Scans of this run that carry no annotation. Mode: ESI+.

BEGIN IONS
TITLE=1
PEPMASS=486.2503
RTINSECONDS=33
147.079 6
209.096 6
215.144 8
217.133 23
218.132 5
229.157 100
230.155 14
240.096 11
244.131 36
245.131 18
258.113 14
292.131 5
309.176 5
340.187 5
341.183 83
342.187 7
END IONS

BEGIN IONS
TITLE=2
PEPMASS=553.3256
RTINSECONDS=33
183.147 8
211.147 15
212.110 3
227.105 5
229.158 4
244.131 100
245.123 10
264.215 3
310.213 4
326.208 6
327.167 5
343.197 8
407.264 4
440.255 6
441.245 4
END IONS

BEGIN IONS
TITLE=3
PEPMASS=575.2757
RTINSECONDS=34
198.125 5
215.138 13
216.101 7
217.134 20
218.138 10
226.122 15
229.158 7
230.117 32
231.117 12
234.114 9
243.134 8
244.137 8
245.129 31
246.134 7
251.153 5
314.148 8
323.175 5
326.205 6
331.162 51
332.159 14
341.182 6
342.180 5
350.147 8
376.190 10
428.215 100
429.217 28
470.240 6
514.282 6
END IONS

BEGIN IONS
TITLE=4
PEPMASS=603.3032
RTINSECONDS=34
169.135 5
197.132 9
227.105 5
233.128 6
244.131 100
245.135 11
261.126 9
326.180 4
342.184 4
360.193 9
407.192 15
457.246 6
489.239 6
504.244 16
505.245 3
END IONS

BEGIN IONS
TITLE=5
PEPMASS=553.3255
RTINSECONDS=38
147.075 9
183.152 5
211.145 16
212.103 9
213.100 5
227.112 5
229.155 12
244.131 100
245.121 19
310.209 8
326.200 11
327.166 10
343.192 8
440.248 7
553.330 13
END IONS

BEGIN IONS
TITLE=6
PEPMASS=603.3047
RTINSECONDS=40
169.134 5
197.129 18
198.130 4
227.104 9
233.132 13
244.129 100
245.128 10
261.126 26
326.170 23
327.169 4
342.183 6
346.120 8
358.164 4
360.189 23
361.192 5
407.187 14
408.197 4
441.233 6
457.245 4
461.231 6
475.164 5
489.229 19
490.230 6
504.242 19
505.249 5
537.271 5
586.279 4
603.310 38
END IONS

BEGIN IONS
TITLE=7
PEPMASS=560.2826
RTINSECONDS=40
185.090 3
203.103 27
204.107 4
217.119 100
218.121 14
231.098 52
232.102 10
244.128 4
245.116 5
263.139 5
330.203 19
344.180 7
360.187 4
END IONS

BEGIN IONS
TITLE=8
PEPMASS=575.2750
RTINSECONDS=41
211.143 5
213.127 15
215.139 8
217.131 30
218.138 7
223.156 5
226.121 18
229.155 12
234.108 6
244.131 10
245.129 25
246.132 5
251.148 10
304.197 5
313.150 6
314.140 7
323.170 6
326.204 5
331.160 49
332.166 10
341.175 5
350.202 6
428.213 100
429.216 23
447.257 16
448.254 5
530.289 12
558.279 5
END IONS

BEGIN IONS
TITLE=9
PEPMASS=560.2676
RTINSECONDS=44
141.103 3
169.099 15
217.125 11
229.153 4
245.114 100
246.118 11
263.137 10
288.175 4
298.154 7
316.162 14
317.168 5
360.192 24
361.191 5
392.179 15
393.181 5
413.216 5
489.227 7
560.266 14
END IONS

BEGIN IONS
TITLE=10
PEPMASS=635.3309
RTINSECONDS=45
217.119 20
218.124 3
244.131 4
294.182 5
296.154 11
314.170 100
315.173 19
341.181 9
391.229 9
419.226 8
427.251 5
END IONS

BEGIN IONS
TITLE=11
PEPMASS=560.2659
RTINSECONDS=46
141.100 5
169.096 3
217.126 3
245.114 100
246.115 17
263.139 11
316.162 10
360.189 22
361.195 7
392.180 17
393.186 5
413.219 5
489.236 6
560.269 15
END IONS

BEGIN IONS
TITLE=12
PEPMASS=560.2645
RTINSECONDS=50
169.097 10
217.137 4
245.114 100
246.119 9
263.141 17
264.144 4
316.168 13
317.169 5
360.191 20
361.195 5
392.183 11
393.184 5
489.236 4
END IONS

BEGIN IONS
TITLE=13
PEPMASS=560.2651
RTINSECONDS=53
169.097 7
217.127 7
245.115 100
246.121 10
247.117 7
263.140 28
264.139 6
298.153 8
316.164 7
360.192 30
361.198 7
392.183 20
393.196 6
489.236 5
560.258 15
END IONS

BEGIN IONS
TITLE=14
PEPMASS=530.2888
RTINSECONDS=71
155.081 19
211.140 4
217.132 10
218.135 4
229.156 100
230.159 14
244.131 5
245.130 17
266.120 5
274.155 5
284.145 8
286.174 18
287.184 7
294.121 7
302.145 14
303.143 5
316.180 4
337.217 4
376.221 5
383.230 29
384.230 10
393.215 6
399.202 6
414.240 4
530.291 18
END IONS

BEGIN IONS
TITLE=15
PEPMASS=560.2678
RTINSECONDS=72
169.098 9
217.133 5
229.158 4
245.116 100
246.121 9
263.140 10
298.157 5
316.167 14
360.193 15
392.181 16
393.184 5
413.216 3
489.233 5
560.270 11
END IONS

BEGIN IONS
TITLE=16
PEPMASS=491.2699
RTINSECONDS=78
181.097 6
201.111 12
217.134 43
218.133 7
229.115 11
233.128 9
235.145 4
245.129 100
246.132 15
247.141 3
261.128 9
263.142 62
264.140 11
265.150 3
279.131 7
328.170 13
330.166 5
358.158 13
360.192 28
361.190 5
376.169 99
377.172 22
378.176 5
394.177 4
488.296 8
END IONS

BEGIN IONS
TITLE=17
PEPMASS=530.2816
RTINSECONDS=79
155.082 12
217.134 3
229.158 100
230.159 9
274.156 4
284.141 10
302.151 7
376.223 5
399.202 3
END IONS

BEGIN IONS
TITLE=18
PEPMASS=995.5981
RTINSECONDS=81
211.143 3
229.156 28
230.156 4
286.177 4
302.150 5
324.227 4
326.207 8
360.191 11
376.223 8
383.230 4
399.199 3
412.280 5
439.286 3
489.257 6
528.210 3
530.294 100
531.296 26
532.297 6
552.370 18
553.376 6
574.358 3
583.335 3
698.391 5
790.411 4
END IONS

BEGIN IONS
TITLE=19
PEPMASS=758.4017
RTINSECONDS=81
211.146 6
212.103 8
217.135 13
227.104 22
229.150 25
245.125 15
263.139 14
264.143 7
268.168 8
296.192 15
326.177 6
337.245 7
344.182 100
345.184 22
360.191 38
361.194 28
412.283 18
415.231 6
440.249 24
441.250 10
471.218 7
491.254 13
492.248 6
588.300 57
589.303 22
659.341 8
755.443 8
758.402 11
END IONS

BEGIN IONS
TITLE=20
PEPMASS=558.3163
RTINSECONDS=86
199.146 3
263.140 70
264.143 14
360.192 100
361.195 28
END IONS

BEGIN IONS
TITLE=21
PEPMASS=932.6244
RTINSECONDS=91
319.244 7
337.255 20
338.258 6
412.288 100
413.287 31
414.289 4
430.298 40
431.298 18
448.307 19
449.309 7
466.318 26
467.320 6
END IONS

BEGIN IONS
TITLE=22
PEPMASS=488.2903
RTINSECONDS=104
242.156 6
244.171 100
245.176 17
260.163 4
488.297 31
END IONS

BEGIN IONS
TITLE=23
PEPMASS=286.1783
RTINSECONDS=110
159.067 7
162.056 6
172.072 4
175.063 7
184.075 14
198.092 12
226.126 4
270.188 4
284.171 7
286.182 100
END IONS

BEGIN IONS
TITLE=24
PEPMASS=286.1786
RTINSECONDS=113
159.069 3
160.074 3
162.055 2
172.078 4
175.060 2
183.070 3
184.076 10
185.084 2
188.068 2
198.091 19
199.092 2
202.083 1
210.091 2
212.104 3
226.122 2
240.139 4
241.143 2
244.165 2
268.169 3
284.196 4
286.180 100
END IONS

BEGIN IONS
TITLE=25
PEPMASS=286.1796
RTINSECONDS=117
158.063 2
159.066 6
160.075 2
162.055 2
172.078 2
174.058 2
175.062 2
183.070 2
184.076 9
185.081 3
188.071 3
198.090 16
199.096 5
212.107 2
226.120 2
240.140 2
268.171 3
284.200 11
286.180 100
END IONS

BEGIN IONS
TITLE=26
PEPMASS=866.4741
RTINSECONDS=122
311.259 13
452.281 4
453.165 100
454.168 22
455.164 7
END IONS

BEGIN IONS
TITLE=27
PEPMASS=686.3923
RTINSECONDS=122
270.187 84
271.190 12
272.203 100
273.205 18
END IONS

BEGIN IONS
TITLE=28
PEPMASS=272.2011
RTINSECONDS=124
159.069 6
172.077 3
184.077 5
185.084 2
186.090 1
270.189 34
272.205 100
END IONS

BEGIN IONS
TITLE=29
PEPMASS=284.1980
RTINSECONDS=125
158.061 4
159.068 13
160.076 7
162.054 5
172.075 11
174.053 6
175.064 7
176.072 3
183.071 9
184.075 25
185.083 9
186.058 10
188.069 9
198.092 40
199.075 8
200.076 3
212.106 8
226.124 5
240.140 9
268.170 4
284.201 100
END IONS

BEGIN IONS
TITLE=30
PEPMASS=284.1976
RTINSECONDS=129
159.067 81
160.077 17
172.075 70
173.082 31
174.057 15
175.062 100
184.077 37
186.079 17
188.070 49
198.090 43
END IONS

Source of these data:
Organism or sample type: Pseudomonas
MS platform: micrOTOF-Q II
Preparation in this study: Isolates cultured and extracted; LC-MS/MS on a Bruker micrOTOF-Q II.
Method: micrOTOF-Q II LC-MS/MS
Data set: 262 Pseudomonas Collection
Accession: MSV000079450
